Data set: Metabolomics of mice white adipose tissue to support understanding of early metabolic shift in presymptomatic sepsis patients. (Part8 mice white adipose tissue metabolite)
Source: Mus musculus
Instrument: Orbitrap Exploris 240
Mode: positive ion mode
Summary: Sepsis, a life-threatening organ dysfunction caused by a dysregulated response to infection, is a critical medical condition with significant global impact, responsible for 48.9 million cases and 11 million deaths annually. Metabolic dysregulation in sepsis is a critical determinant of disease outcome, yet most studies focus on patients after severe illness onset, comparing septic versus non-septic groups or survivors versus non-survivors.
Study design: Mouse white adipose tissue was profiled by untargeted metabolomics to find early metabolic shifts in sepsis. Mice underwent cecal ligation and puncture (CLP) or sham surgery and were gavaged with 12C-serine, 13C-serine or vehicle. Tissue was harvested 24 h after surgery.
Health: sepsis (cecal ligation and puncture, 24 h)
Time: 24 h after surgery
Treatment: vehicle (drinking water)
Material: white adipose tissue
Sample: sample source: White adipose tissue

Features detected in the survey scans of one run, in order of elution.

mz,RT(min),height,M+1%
253.141,8.15,2.9e5,-
264.873,8.15,2.6e5,-
149.132,8.15,2.5e5,-
244.191,8.15,2.0e5,-
221.117,8.16,1.4e6,-
278.209,8.16,1.3e6,-
277.180,8.16,1.1e6,-
290.269,8.16,1.1e6,-
310.235,8.16,6.2e5,-
219.174,8.16,3.8e5,-
177.127,8.16,3.7e5,-
294.206,8.16,3.6e5,-
236.907,8.16,3.4e5,-
149.060,8.16,2.9e5,-
149.096,8.16,2.9e5,-
221.190,8.16,2.0e5,-
239.201,8.16,1.9e5,-
387.193,8.18,4.2e5,-
182.009,8.18,2.0e5,-
438.262,8.21,7.8e5,22
252.172,8.21,3.0e5,-
347.125,8.22,1.1e6,25
135.080,8.22,5.4e5,-
311.128,8.22,5.3e5,-
223.075,8.22,3.2e5,-
230.248,8.23,5.4e5,-
149.023,8.24,1.4e6,-
177.055,8.24,7.9e5,-
251.128,8.24,4.0e5,-
129.127,8.24,3.3e5,-
237.079,8.24,1.9e5,-
239.162,8.26,8.8e5,-
667.915,8.26,4.4e5,-
342.170,8.26,2.6e5,-
217.162,8.26,2.2e5,-
203.143,8.26,2.0e5,-
498.259,8.27,1.1e6,23
579.863,8.27,1.0e6,-
111.117,8.27,9.1e5,-
304.300,8.27,7.6e5,-
229.143,8.27,6.3e5,-
263.082,8.27,4.4e5,-
99.008,8.27,3.8e5,-
343.209,8.27,2.6e5,-
466.293,8.28,1.7e6,26
315.093,8.28,1.5e6,26
224.062,8.28,1.0e6,-
299.062,8.28,9.6e5,-
337.075,8.28,9.6e5,-
469.296,8.28,8.8e5,-
332.120,8.28,8.6e5,-
298.082,8.28,7.8e5,-
225.060,8.28,7.4e5,-
430.888,8.28,6.1e5,-
299.078,8.28,4.8e5,-
432.885,8.28,4.3e5,-
281.051,8.28,2.5e5,-
288.290,8.29,1.5e6,17
268.227,8.29,6.8e5,-
788.479,8.29,5.0e5,-
744.453,8.29,4.9e5,-
832.505,8.29,4.5e5,-
290.209,8.29,2.6e5,-
428.891,8.29,2.5e5,-
425.771,8.29,2.1e5,-
452.870,8.29,2.1e5,-
243.196,8.29,2.1e5,-
424.246,8.30,6.5e5,-
656.400,8.30,4.2e5,-
711.440,8.31,2.7e5,-
87.084,8.31,1.9e5,-
325.201,8.32,6.3e5,-
185.154,8.32,5.0e5,-
689.427,8.32,4.5e5,89
337.271,8.32,3.4e5,-
167.143,8.32,3.3e5,-
567.364,8.32,2.7e5,-
623.388,8.33,1.6e6,73
645.401,8.33,1.3e6,59
667.414,8.33,8.5e5,75
279.195,8.33,3.4e5,-
267.157,8.33,2.3e5,-
149.132,8.33,1.9e5,-
191.179,8.34,1.5e6,14
209.190,8.34,1.5e6,-
249.183,8.34,1.3e6,-
135.117,8.34,6.9e5,-
153.127,8.34,5.0e5,-
121.101,8.34,2.0e5,-
348.217,8.34,2.0e5,-
310.201,8.35,6.8e5,-
237.185,8.35,2.7e5,-
315.157,8.35,2.7e5,-
294.206,8.36,1.1e6,-
272.258,8.36,4.5e5,-
221.117,8.36,4.5e5,-
920.558,8.36,4.0e5,-
307.248,8.36,2.9e5,-
964.585,8.36,2.9e5,-
460.780,8.36,2.2e5,-
788.479,8.38,1.8e6,48
231.159,8.38,1.5e6,-
425.270,8.38,1.4e6,46
832.505,8.38,1.1e6,47
175.096,8.38,8.6e5,-
876.531,8.38,7.4e5,47
403.256,8.38,7.2e5,43
101.023,8.38,5.0e5,-
119.034,8.38,4.2e5,-
115.039,8.38,2.3e5,-
416.756,8.38,2.3e5,-
194.116,8.38,2.2e5,-
157.086,8.38,2.1e5,-
87.084,8.38,1.9e5,-
612.374,8.39,1.6e6,34
568.348,8.39,1.3e6,33
269.173,8.39,3.3e5,-
440.277,8.40,1.6e6,22
524.322,8.40,9.7e5,28
436.269,8.40,4.2e5,-
189.073,8.41,1.3e6,-
466.293,8.41,5.4e5,27
367.257,8.41,4.6e5,-
510.320,8.41,2.5e5,-
476.277,8.43,8.6e5,24
330.228,8.43,3.3e5,-
296.222,8.43,2.8e5,-
86.060,8.43,2.4e5,-
87.077,8.43,2.0e5,-
205.159,8.44,6.0e5,-
183.102,8.44,4.9e5,-
256.191,8.44,4.1e5,-
135.080,8.44,3.1e5,-
165.091,8.44,2.2e5,-
310.201,8.45,7.5e5,-
368.301,8.45,3.7e5,-
265.180,8.45,2.6e5,-
315.157,8.45,2.1e5,-
198.185,8.46,8.2e5,-
490.293,8.46,4.2e5,-
301.249,8.47,7.0e5,-
468.309,8.47,5.0e5,-
289.194,8.47,2.8e5,-
197.081,8.47,2.6e5,-
225.185,8.47,2.6e5,-
291.195,8.48,1.2e6,19
331.188,8.48,8.0e5,-
165.055,8.48,3.6e5,-
253.143,8.48,3.1e5,-
267.194,8.48,2.9e5,-
181.159,8.48,2.5e5,-
307.248,8.48,2.5e5,-
365.278,8.50,7.3e5,-
240.232,8.50,3.6e5,-
512.335,8.51,5.8e5,-
186.185,8.51,3.8e5,-
203.107,8.52,1.8e6,15
280.248,8.52,7.7e5,-
238.144,8.52,6.6e5,-
263.222,8.52,4.8e5,-
294.206,8.52,4.2e5,-
221.117,8.53,1.2e6,16
315.135,8.53,3.6e5,-
320.243,8.53,3.5e5,-
230.211,8.54,4.2e5,-
253.215,8.55,2.1e5,-
440.278,8.57,2.2e5,-
241.216,8.61,2.1e5,-
235.169,8.62,1.2e6,17
256.300,8.62,7.7e5,18
87.078,8.63,2.3e5,-
213.185,8.63,2.1e5,-
492.309,8.64,4.1e5,-
255.123,8.65,2.2e5,-
189.112,8.66,6.4e5,-
101.060,8.66,3.4e5,-
698.264,8.66,2.2e5,28
424.282,8.67,9.1e5,22
267.157,8.67,7.8e5,-
129.055,8.67,6.1e5,-
316.321,8.67,2.2e5,-
297.204,8.69,5.5e5,19
332.279,8.69,5.2e5,-
297.242,8.69,5.1e5,-
279.232,8.69,4.4e5,-
382.295,8.69,4.4e5,-
337.235,8.69,4.3e5,-
315.253,8.69,3.3e5,-
315.264,8.71,8.1e5,19
490.293,8.72,2.9e5,-
288.253,8.74,6.4e5,-
682.290,8.74,5.2e5,-
186.185,8.74,2.2e5,-
310.236,8.74,2.0e5,-
466.293,8.75,5.9e5,30
281.209,8.75,3.0e5,-
212.201,8.76,4.9e5,-
219.174,8.76,4.1e5,-
98.984,8.76,3.5e5,-
279.204,8.76,3.4e5,-
163.075,8.76,3.3e5,-
492.309,8.76,1.9e5,-
177.127,8.77,3.4e5,-
283.224,8.77,3.1e5,-
211.109,8.77,2.7e5,-
228.232,8.78,5.2e5,-
211.206,8.78,3.2e5,-
331.284,8.78,2.5e5,-
336.931,8.78,2.2e5,-
269.211,8.78,2.0e5,-
301.237,8.79,7.6e5,-
581.232,8.79,5.4e5,-
657.428,8.80,7.4e5,47
107.588,8.80,5.4e5,-
509.389,8.80,3.4e5,-
646.936,8.80,3.4e5,-
107.585,8.80,2.8e5,-
427.327,8.80,2.7e5,-
603.214,8.80,2.3e5,-
376.293,8.81,1.8e6,-
467.239,8.81,1.8e6,33
93.628,8.81,1.3e6,-
93.853,8.81,1.1e6,-
824.626,8.81,1.1e6,-
91.849,8.81,1.0e6,-
203.086,8.81,1.0e6,-
213.148,8.81,9.5e5,-
94.180,8.81,9.0e5,-
868.656,8.81,7.7e5,50
513.244,8.81,7.5e5,-
843.557,8.81,6.8e5,-
412.335,8.81,6.8e5,-
846.610,8.81,6.3e5,-
316.321,8.81,5.9e5,-
394.303,8.81,5.5e5,-
878.546,8.81,5.3e5,-
94.292,8.81,5.3e5,-
457.357,8.81,5.2e5,-
499.264,8.81,4.8e5,-
503.290,8.81,4.4e5,-
840.644,8.81,4.2e5,-
341.277,8.81,3.8e5,-
426.322,8.81,3.6e5,-
635.152,8.81,3.5e5,-
673.396,8.81,3.4e5,-
901.533,8.81,3.1e5,-
91.736,8.81,3.1e5,-
498.257,8.81,2.8e5,-
535.226,8.81,2.2e5,-
681.997,8.81,2.2e5,-
271.238,8.81,1.9e5,-
444.362,8.82,1.7e6,28
451.276,8.82,1.1e6,36
267.172,8.82,7.5e5,-
413.320,8.82,5.6e5,-
613.169,8.82,4.8e5,-
474.354,8.82,4.4e5,-
497.272,8.82,3.7e5,-
807.621,8.82,3.2e5,-
783.553,8.84,1.7e6,44
778.597,8.84,8.8e5,-
349.258,8.84,8.1e5,-
310.310,8.85,1.3e6,23
257.211,8.85,1.3e6,13
366.285,8.85,7.8e5,-
387.214,8.85,5.7e5,-
239.070,8.85,3.2e5,-
310.201,8.85,2.7e5,-
115.039,8.85,2.0e5,-
335.125,8.86,1.1e6,26
248.258,8.86,4.7e5,-
380.300,8.86,3.1e5,-
351.099,8.86,2.3e5,-
265.216,8.87,4.4e5,-
266.209,8.88,1.0e6,-
195.102,8.88,5.2e5,-
223.097,8.88,3.5e5,-
177.091,8.88,2.0e5,-
269.248,8.89,5.6e5,-
87.077,8.89,2.2e5,-
332.292,8.90,2.7e5,-
309.119,8.90,2.2e5,-
381.297,8.91,2.9e5,-
251.128,8.91,2.3e5,-
516.309,8.91,2.1e5,-
383.204,8.92,8.4e5,-
129.055,8.92,6.6e5,-
203.128,8.92,4.1e5,-
281.173,8.92,3.9e5,-
143.070,8.92,3.0e5,-
378.249,8.92,2.6e5,-
111.044,8.92,2.2e5,-
223.064,8.94,1.6e6,-
222.183,8.94,1.3e6,-
167.055,8.94,1.0e6,-
371.101,8.94,8.0e5,34
298.082,8.94,6.0e5,-
299.079,8.94,4.8e5,-
299.062,8.94,4.7e5,-
149.045,8.94,4.4e5,-
411.094,8.94,3.1e5,-
181.071,8.94,2.7e5,-
163.060,8.94,2.5e5,-
115.039,8.94,1.9e5,-
227.201,8.97,1.5e6,13
241.216,8.97,1.1e6,18
281.209,8.97,7.8e5,-
191.179,8.97,5.7e5,-
209.190,8.97,3.4e5,-
345.185,8.97,2.6e5,-
659.481,8.97,2.4e5,-
233.211,8.98,5.3e5,-
181.050,8.98,4.8e5,-
317.115,8.98,3.9e5,-
359.290,8.98,3.4e5,-
217.143,9.00,3.0e5,-
332.331,9.00,2.4e5,-
399.235,9.01,5.7e5,-
359.243,9.01,3.1e5,-
277.237,9.01,2.7e5,-
271.227,9.03,1.4e6,17
285.242,9.03,8.6e5,-
293.209,9.03,2.4e5,-
275.222,9.06,8.5e5,-
514.291,9.06,5.4e5,-
183.174,9.06,2.5e5,-
399.179,9.06,2.5e5,-
233.190,9.07,1.3e6,17
292.285,9.07,6.4e5,-
275.258,9.07,6.1e5,-
316.285,9.07,2.9e5,-
163.112,9.07,2.0e5,-
719.491,9.08,7.3e5,43
397.237,9.08,5.7e5,28
727.479,9.08,2.5e5,-
355.215,9.08,2.5e5,-
316.321,9.08,2.0e5,-
392.281,9.09,7.1e5,-
357.244,9.09,4.2e5,-
406.296,9.09,3.2e5,-
375.255,9.09,3.1e5,-
415.248,9.09,2.6e5,-
659.983,9.09,2.5e5,58
426.298,9.10,3.1e5,-
321.167,9.11,6.5e5,-
297.082,9.11,5.8e5,-
299.062,9.11,2.4e5,-
200.201,9.12,1.3e6,15
592.129,9.12,2.6e5,-
468.309,9.12,2.1e5,-
363.320,9.13,7.0e5,30
421.323,9.14,6.3e5,22
480.309,9.15,2.9e5,-
510.319,9.16,4.5e5,31
247.227,9.18,8.1e5,20
423.241,9.19,6.3e5,21
326.378,9.19,4.3e5,-
467.205,9.19,3.1e5,-
458.181,9.19,2.2e5,-
421.223,9.20,1.3e6,19
291.253,9.20,1.2e6,18
416.268,9.20,1.1e6,21
319.284,9.20,9.1e5,21
459.179,9.20,9.1e5,21
484.384,9.20,2.6e5,-
387.274,9.20,2.5e5,-
213.185,9.20,2.0e5,-
341.267,9.20,1.9e5,-
528.411,9.20,1.9e5,-
308.280,9.21,6.7e5,17
427.267,9.21,5.7e5,24
352.306,9.21,5.3e5,18
335.279,9.21,5.0e5,20
255.232,9.21,3.7e5,-
422.311,9.21,2.1e5,-
273.185,9.22,1.5e6,19
396.332,9.22,3.6e5,-
437.374,9.23,2.3e5,-
300.290,9.24,2.4e5,-
394.280,9.25,1.4e6,20
415.210,9.25,3.6e5,-
337.216,9.25,2.1e5,-
226.217,9.25,2.1e5,-
97.076,9.26,1.3e6,-
292.248,9.26,1.3e6,18
468.308,9.26,1.1e6,25
318.244,9.26,6.5e5,-
579.404,9.26,5.5e5,-
574.449,9.26,5.4e5,-
301.218,9.26,4.8e5,-
95.085,9.26,4.5e5,-
109.101,9.26,4.3e5,-
323.200,9.26,4.0e5,-
201.185,9.26,3.7e5,-
372.347,9.26,3.3e5,-
332.262,9.26,2.2e5,-
215.201,9.26,2.0e5,-
363.311,9.27,8.1e5,24
310.238,9.27,6.4e5,-
306.264,9.27,4.4e5,-
